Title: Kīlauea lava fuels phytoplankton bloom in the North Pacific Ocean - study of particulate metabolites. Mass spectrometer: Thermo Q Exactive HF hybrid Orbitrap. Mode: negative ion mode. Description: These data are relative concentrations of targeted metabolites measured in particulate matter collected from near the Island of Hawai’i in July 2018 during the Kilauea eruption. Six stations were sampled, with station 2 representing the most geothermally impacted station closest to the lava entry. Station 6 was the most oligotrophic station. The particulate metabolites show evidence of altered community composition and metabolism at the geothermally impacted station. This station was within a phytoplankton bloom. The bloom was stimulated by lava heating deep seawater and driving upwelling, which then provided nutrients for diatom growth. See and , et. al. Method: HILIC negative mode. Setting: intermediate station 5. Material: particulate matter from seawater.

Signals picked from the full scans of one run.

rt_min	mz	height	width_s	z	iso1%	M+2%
3.40	60.973	1.1e5	26	-	-	-
3.40	87.008	5.4e4	19	-	-	-
3.42	283.142	1.1e5	21	-	-	-
3.42	126.952	9.3e4	6	-	-	-
3.42	280.265	8.8e4	21	-	-	-
3.42	238.109	8.4e4	17	-	-	-
3.42	239.113	8.1e4	15	-	-	-
3.42	215.068	5.3e4	10	-	-	-
3.43	84.008	7.3e4	8	-	-	-
3.43	138.019	7.2e4	25	-	-	-
3.43	112.998	6.9e4	18	-	-	-
3.45	222.970	7.2e4	13	-	-	-
3.45	562.875	6.7e4	11	-	-	-
3.47	61.003	1.5e5	12	-	-	-
3.50	61.004	1.2e5	15	-	-	-
3.51	107.035	3.2e5	9	-	-	-
3.51	134.046	8.8e4	15	-	-	-
3.51	117.040	5.5e4	14	-	-	-
3.54	133.991	2.5e5	15	-	-	-
3.54	171.066	7.3e4	9	-	-	-
3.56	154.992	7.9e4	12	-	-	-
3.56	129.091	7.9e4	12	-	-	-
3.56	137.027	5.9e4	5	-	-	-
3.56	233.154	4.9e4	9	-	-	-
3.58	61.027	1.9e5	19	-	-	-
3.58	60.947	1.6e5	45	-	-	-
3.58	222.991	1.2e5	11	-	-	-
3.58	117.055	5.0e4	6	-	-	-
3.58	176.057	4.5e4	5	-	-	-
3.59	61.009	1.1e5	15	-	-	-
3.59	227.745	9.3e4	10	-	-	-
3.61	325.185	8.3e4	21	-	-	-
3.62	60.974	1.1e5	24	-	-	-
3.64	60.974	1.3e5	37	-	-	-
3.64	206.046	8.8e4	17	-	-	-
3.67	239.113	6.6e4	11	-	-	-
3.70	250.145	8.7e4	21	-	-	-
3.70	117.091	6.7e4	15	-	-	-
3.72	249.970	2.9e5	287	-	-	-
3.72	141.074	1.7e5	9	-	-	-
3.72	227.749	1.3e5	68	-	-	-
3.72	112.070	1.1e5	9	-	-	-
3.72	206.163	5.5e4	7	-	-	-
3.73	61.017	2.2e5	27	-	-	-
3.73	60.967	1.7e5	24	-	-	-
3.73	292.892	8.3e4	17	-	-	-
3.75	60.869	3.4e5	9	-	-	-
3.75	61.027	2.1e5	22	-	-	-
3.75	411.090	9.3e4	40	-	-	-
3.75	124.990	7.3e4	16	-	-	-
3.76	93.033	3.0e5	51	-	-	-
3.76	187.108	1.0e5	26	-	-	-
3.76	233.155	7.6e4	9	-	-	-
3.76	212.873	7.5e4	7	-	-	-
3.78	60.957	2.0e5	11	-	-	-
3.79	391.014	7.0e4	4	-	-	-
3.81	148.112	7.0e4	7	-	-	-
3.82	214.080	3.3e5	17	-	-	-
3.82	84.008	1.0e5	32	-	-	-
3.82	212.937	6.9e4	10	-	-	-
3.84	61.036	1.5e5	7	-	-	-
3.84	61.010	9.5e4	23	-	-	-
3.86	141.001	2.1e5	45	-	-	-
3.87	75.993	9.8e4	24	-	-	-
3.87	129.091	7.7e4	5	-	-	-
3.87	140.965	7.2e4	21	-	-	-
3.89	164.035	1.1e5	37	-	-	-
3.92	60.979	1.0e5	7	-	-	-
3.92	61.005	8.6e4	8	-	-	-
3.93	214.080	3.1e5	28	-	-	-
3.93	212.873	1.0e5	11	-	-	-
3.93	211.282	8.8e4	53	-	-	-
3.93	325.185	6.9e4	8	-	-	-
3.95	235.954	9.0e4	21	-	-	-
3.95	117.055	5.2e4	8	-	-	-
3.97	194.910	1.5e5	9	-	-	-
3.97	249.098	1.4e5	50	-	-	-
3.97	283.629	8.9e4	29	-	-	-
3.97	222.970	6.9e4	9	-	-	-
3.98	192.913	2.6e5	8	-	-	-
3.98	82.040	8.6e4	5	-	-	-
4.00	109.040	1.2e5	19	-	-	-
4.00	91.029	1.2e5	10	-	-	-
4.00	60.977	1.1e5	15	-	-	-
4.01	61.115	3.2e5	9	-	-	-
4.01	60.957	1.5e5	17	-	-	-
4.01	89.023	9.1e4	12	-	-	-
4.01	215.092	6.1e4	8	-	-	-
4.03	148.112	5.7e4	10	-	-	-
4.04	107.035	2.9e5	5	-	-	-
4.04	61.027	1.9e5	33	-	-	-
4.06	235.121	1.2e5	88	-	-	-
4.08	192.052	7.9e4	5	-	-	-
4.09	60.947	1.8e5	8	-	-	-
4.09	137.035	1.1e5	35	-	-	-
4.09	75.993	8.8e4	16	-	-	-
4.09	117.091	7.5e4	11	-	-	-
4.11	61.036	1.3e5	12	-	-	-
4.11	280.265	1.1e5	48	-	-	-
4.12	112.970	1.6e5	12	-	-	-
4.12	79.956	1.3e5	16	-	-	-
4.12	61.008	1.1e5	52	-	-	-
4.14	186.006	2.6e5	23	-	-	-
4.15	95.951	1.3e5	13	-	-	-
4.15	138.019	1.1e5	22	-	-	-
4.15	239.113	5.7e4	15	-	-	-
4.20	156.996	8.2e4	16	-	-	-
4.20	250.145	7.7e4	6	-	-	-
4.22	238.109	9.4e4	7	-	-	-
4.23	227.744	1.3e5	37	-	-	-
4.23	140.965	8.7e4	28	-	-	-
4.23	206.046	7.8e4	17	-	-	-
4.23	117.018	6.0e4	23	-	-	-
4.25	110.957	1.1e5	11	-	-	-
4.25	129.091	7.1e4	13	-	-	-
4.26	61.027	1.8e5	9	-	-	-
4.28	61.017	1.6e5	9	-	-	-
4.28	61.036	1.6e5	4	-	-	-
4.28	60.967	1.1e5	9	-	-	-
4.28	60.975	1.1e5	20	-	-	-
4.28	60.976	8.6e4	11	-	-	-
4.29	256.920	1.1e5	7	-	-	-
4.29	61.009	1.0e5	9	-	-	-
4.31	64.000	6.8e4	12	-	-	-
4.32	560.876	3.4e5	53	-	-	-
4.32	123.901	2.5e5	34	-	-	-
4.34	346.872	1.1e5	29	-	-	-
4.34	325.185	8.8e4	21	-	-	-
4.37	428.837	1.3e5	32	-	-	-
4.37	125.899	1.1e5	40	-	-	-
4.37	205.867	7.2e4	13	-	-	-
4.40	562.875	1.8e5	22	-	-	-
4.40	426.839	1.3e5	26	-	-	-
4.40	134.894	1.0e5	121	-	-	-
4.40	338.909	8.3e4	7	-	-	-
4.40	156.996	8.0e4	8	-	-	-
4.40	366.036	7.0e4	8	-	-	-
4.42	60.979	1.2e5	9	-	-	-
4.45	61.036	1.7e5	7	-	-	-
4.45	217.119	1.0e5	29	-	-	-
4.46	348.870	1.1e5	22	-	-	-
4.46	203.869	9.0e4	13	-	-	-
4.46	98.024	6.7e4	8	-	-	-
4.48	227.747	1.3e5	17	-	-	-
4.48	212.937	1.0e5	27	-	-	-
4.53	292.892	8.5e4	23	-	-	-
4.54	215.092	9.0e4	33	-	-	-
4.54	64.000	6.9e4	6	-	-	-
4.54	212.872	5.8e4	9	-	-	-
4.56	139.031	2.5e5	21	-	-	-
4.56	141.001	1.9e5	8	-	-	-
4.56	60.967	1.1e5	14	-	-	-
4.56	61.010	9.1e4	13	-	-	-
4.57	60.975	1.1e5	26	-	-	-
4.57	87.008	7.4e4	41	-	-	-
4.60	302.067	1.1e5	9	-	-	-
4.60	311.169	8.7e4	39	-	-	-
4.62	96.976	3.4e5	293	-	-	-
4.62	283.629	8.9e4	131	-	-	-
4.62	210.932	8.0e4	14	-	-	-
4.63	214.080	2.9e5	27	-	-	-
4.63	138.019	1.1e5	67	-	-	-
4.63	106.980	7.7e4	18	-	-	-
4.63	86.024	5.9e4	5	-	-	-
4.65	214.080	3.1e5	29	-	-	-
4.65	61.027	2.4e5	22	-	-	-
4.65	61.003	1.9e5	9	-	-	-
4.65	105.935	9.8e4	44	-	-	-
4.65	129.055	5.5e4	8	-	-	-
4.66	61.017	2.1e5	6	-	-	-
4.66	196.903	9.3e4	46	-	-	-
4.68	60.967	1.6e5	17	-	-	-
4.68	124.990	7.2e4	46	-	-	-
4.71	174.954	1.4e5	31	-	-	-
4.71	325.185	7.9e4	10	-	-	-
4.73	140.010	1.4e5	20	-	-	-
4.73	292.892	9.5e4	11	-	-	-
4.73	310.902	8.0e4	25	-	-	-
4.73	178.026	5.7e4	13	-	-	-
4.74	61.010	1.1e5	12	-	-	-
4.74	98.024	9.3e4	10	-	-	-
4.74	117.091	7.4e4	6	-	-	-
4.76	173.957	2.1e5	26	-	-	-
4.76	115.039	1.4e5	52	-	-	-
4.76	135.044	7.1e4	14	-	-	-
4.77	194.076	1.7e5	35	-	-	-
4.77	208.934	1.5e5	33	-	-	-
4.79	233.155	8.8e4	25	-	-	-
4.80	128.034	6.7e4	14	-	-	-
4.82	61.009	1.1e5	24	-	-	-
4.82	129.091	8.1e4	17	-	-	-
4.82	238.109	8.1e4	18	-	-	-
4.82	148.112	7.7e4	18	-	-	-
4.85	211.282	9.2e4	18	-	-	-
4.85	212.872	7.6e4	8	-	-	-
4.87	256.236	3.3e5	396	-	-	-
4.88	117.928	3.4e5	41	-	-	-
4.88	346.872	8.4e4	15	-	-	-
4.91	357.062	2.9e5	23	-	-	-
4.91	182.996	1.6e5	16	-	-	-
